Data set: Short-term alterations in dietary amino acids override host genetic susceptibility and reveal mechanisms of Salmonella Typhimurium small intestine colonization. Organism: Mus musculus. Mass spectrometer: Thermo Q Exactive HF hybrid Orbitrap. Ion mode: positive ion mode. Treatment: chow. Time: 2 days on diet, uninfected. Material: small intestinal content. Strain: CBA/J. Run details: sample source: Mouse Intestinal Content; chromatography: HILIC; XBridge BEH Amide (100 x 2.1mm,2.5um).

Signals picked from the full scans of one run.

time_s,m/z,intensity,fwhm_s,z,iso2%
621,74.5305,5.5e5,5,-,-
621,499.9065,4.4e5,5,-,-
621,94.0453,3.4e6,6,-,-
621,82.0143,2.7e6,5,-,-
621,109.0246,1.1e6,9,-,-
621,171.0433,1.0e6,11,-,-
621,412.9200,9.1e5,6,1,19
621,411.9237,8.3e5,6,-,-
621,451.9495,5.5e5,6,-,-
621,84.0118,5.0e5,8,-,-
621,611.8897,4.2e5,5,-,-
621,355.9797,2.5e6,7,1,-
621,424.9553,1.5e6,6,-,-
621,496.9084,1.0e6,6,-,-
621,153.0394,9.4e5,7,-,-
621,379.9964,7.5e5,7,-,-
621,310.9748,6.4e5,7,1,27
621,537.9349,5.4e5,6,1,57
621,285.0236,5.2e5,7,-,-
621,383.9286,5.1e5,6,-,-
621,94.5456,4.3e5,4,-,-
621,83.0150,4.2e5,8,-,-
621,410.9229,1.6e6,6,-,-
621,296.9426,1.6e6,7,-,-
621,83.0379,9.1e5,7,-,-
621,116.0011,8.9e5,8,-,-
621,297.9432,5.9e5,7,-,-
621,384.9250,5.2e5,6,-,-
621,100.0245,4.1e5,11,-,-
622,132.0142,9.5e5,15,-,-
622,298.9401,6.6e5,6,1,16
622,184.9599,5.9e5,8,1,-
622,400.9386,5.3e5,6,-,-
622,73.5317,2.9e6,4,-,-
622,157.0277,1.3e6,2,-,-
622,151.0319,6.5e5,5,-,-
622,115.0043,7.1e5,9,1,-
622,151.0390,6.1e5,4,-,-
622,170.0491,4.2e5,8,-,-
623,192.0618,1.3e6,9,-,-
623,170.0466,9.0e5,11,-,-
623,151.0324,4.7e5,2,-,-
623,94.5462,4.5e5,3,-,-
624,689.1978,1.6e6,4,-,-
624,153.0401,7.3e5,1,-,-
625,690.2005,5.6e5,4,-,-
625,83.0387,5.1e5,10,-,-
625,735.2035,6.0e5,6,-,-
625,116.0011,5.6e5,8,-,-
625,505.1761,4.4e5,5,1,-
626,130.0168,1.3e6,2,-,-
626,74.0964,3.0e6,16,-,-
626,238.1549,4.3e5,7,-,-
626,377.1665,4.5e5,8,-,-
626,358.6750,4.4e5,5,-,-
628,114.0035,3.6e6,6,-,-
629,204.9950,4.9e5,3,-,-
629,316.9773,1.5e6,6,1,30
629,203.9980,5.5e5,6,1,-
629,161.9705,5.2e5,5,-,-
629,153.0393,4.5e5,3,-,-
629,130.0168,1.3e6,4,-,-
629,182.9624,8.0e5,3,-,-
630,94.0453,1.6e6,4,-,-
630,73.5318,1.1e6,3,-,-
630,347.1671,9.9e5,6,1,-
630,573.1510,6.2e5,9,1,16
630,522.2028,3.5e6,9,1,-
630,123.0402,2.5e6,2,-,-
630,82.0143,1.4e6,6,-,-
630,596.2394,7.5e5,6,1,-
630,319.1611,9.7e5,6,1,-
630,244.0237,4.7e5,6,1,20
630,221.0077,5.9e5,6,-,-
631,206.9921,4.1e5,6,-,-
631,123.0403,2.1e6,2,-,-
631,204.9949,4.5e5,1,-,-
632,130.0169,8.9e5,3,-,-
632,331.1348,4.3e5,16,1,18
635,488.1974,6.4e5,7,1,-
637,349.1717,9.6e5,6,-,-
637,377.1779,6.7e5,6,1,-
638,218.1865,1.3e6,7,1,-
638,601.1951,4.8e5,5,1,-
638,990.0014,7.3e5,6,2,-
639,846.3083,1.6e6,5,1,11
639,851.2644,7.6e5,6,1,10
639,291.1550,5.2e5,6,1,-
639,293.1356,1.1e6,6,1,-
641,353.2183,1.7e6,7,1,-
643,390.1982,5.7e5,6,1,-
644,74.0964,2.7e6,6,-,-
644,434.2134,1.5e6,5,1,-
644,325.1605,1.1e6,4,1,-
644,312.1777,6.2e5,6,1,-
645,76.0267,1.6e6,1,-,-
645,384.2321,9.0e5,9,1,-
645,393.7201,7.3e5,5,2,-
646,337.1716,9.8e5,14,-,-
646,376.1826,6.7e5,10,-,-
646,399.2238,5.1e5,6,-,-
646,408.2087,4.2e5,3,1,-
646,405.1727,4.6e5,6,-,-
646,369.2132,4.2e5,6,1,-
647,462.2382,8.8e5,6,-,-
647,303.2026,8.3e5,4,1,-
647,261.1921,7.3e5,12,-,-
647,162.0762,5.8e5,62,-,-
647,286.1397,1.2e6,4,1,-
647,413.2506,4.4e5,3,-,-
647,377.1667,4.2e5,12,1,-
647,163.0601,1.6e6,2,-,-
647,74.0964,2.4e6,5,-,-
647,259.1584,5.3e5,5,2,-
648,462.7399,4.6e5,5,-,-
648,76.1382,2.6e6,2,-,-
648,76.1383,2.8e6,1,-,-
648,145.0496,1.7e6,3,-,-
648,127.0389,1.6e6,4,-,-
649,171.3122,5.0e5,6,-,-
649,163.0601,2.6e6,3,1,-
649,204.0868,8.8e5,6,1,-
649,76.1381,3.0e6,1,-,-
649,76.0274,3.0e6,6,-,-
649,667.2293,2.0e6,5,1,11
649,171.0614,2.0e6,3,-,-
649,342.1394,1.2e6,6,1,-
649,679.7434,8.4e5,5,-,-
649,649.2181,7.4e5,5,1,-
649,688.8122,7.3e5,6,-,-
649,76.2495,7.2e5,6,-,-
649,685.2861,7.2e5,5,-,-
649,91.0393,5.3e5,4,-,-
649,862.4083,4.2e5,5,2,-
649,504.1923,1.6e6,5,1,7
650,689.2112,3.2e6,12,1,7
650,711.2665,7.1e5,6,1,-
650,559.7890,6.8e5,6,1,-
650,109.0284,6.4e5,6,-,-
650,171.0635,1.6e6,4,-,-
650,494.2646,9.0e5,4,2,-
650,847.3112,4.9e5,6,-,-
651,343.1234,1.3e6,6,-,-
651,171.0638,8.5e5,3,2,-
651,479.2719,1.6e6,4,2,-
651,74.0964,2.4e6,1,-,-
651,861.9063,4.8e5,4,-,-
651,243.1088,4.6e5,5,-,-
651,145.0496,1.1e6,3,-,-
652,97.0286,2.5e6,3,-,-
652,275.2078,1.1e6,7,1,-
652,427.2287,8.3e5,5,1,-
653,116.0706,5.0e5,39,-,-
653,284.1717,2.7e6,6,-,-
653,216.6446,6.2e5,4,2,-
653,499.2247,5.9e5,7,1,-
653,318.1296,4.4e5,17,-,-
653,402.1619,5.3e5,7,-,-
654,424.1925,7.1e5,6,1,-
654,432.2817,5.6e5,5,-,-
654,366.1871,1.3e6,8,1,-
654,347.2288,1.1e6,6,1,-
654,445.2405,4.9e5,6,-,-
654,204.1708,1.9e6,4,-,-
654,112.1120,7.5e5,12,1,-
655,129.1386,1.9e6,9,1,-
655,453.2190,6.3e5,4,1,12
655,438.2082,5.8e5,19,-,-
655,118.0862,7.8e5,33,-,-
655,437.2242,6.3e5,7,1,-
657,74.0964,2.7e6,7,-,-
661,396.1977,5.3e5,12,-,-
661,481.2142,1.4e6,12,1,-
661,471.2186,7.8e5,11,-,-
661,567.7800,2.1e6,6,-,-
661,322.1609,5.8e5,6,1,-
662,568.2815,1.0e6,5,2,-
662,413.2132,6.6e5,8,1,-
662,846.3084,4.4e5,6,1,10
663,74.0964,2.7e6,5,-,-
663,399.1987,4.4e5,6,-,-
664,385.2194,1.4e6,6,1,-
665,125.9863,6.9e5,12,-,-
667,275.2078,9.6e5,2,1,-
667,84.9601,1.5e6,1,-,-
667,527.1584,5.1e5,2,1,5
668,118.0862,7.2e5,3,-,-
669,522.2029,1.2e6,6,1,5
669,81.5211,5.1e5,1,-,-
670,129.1386,1.3e6,11,-,-
670,81.5211,8.0e5,1,-,-
670,112.1120,5.0e5,7,-,-
670,70.0126,4.3e5,3,-,-
671,185.0234,2.0e6,1,-,-
671,81.5211,1.1e6,3,-,-
671,97.9915,7.0e5,7,-,-
671,102.0340,4.3e5,7,-,-
672,344.8754,2.3e6,5,1,2
672,385.9018,2.1e6,6,1,3
672,90.5262,1.4e6,7,-,-
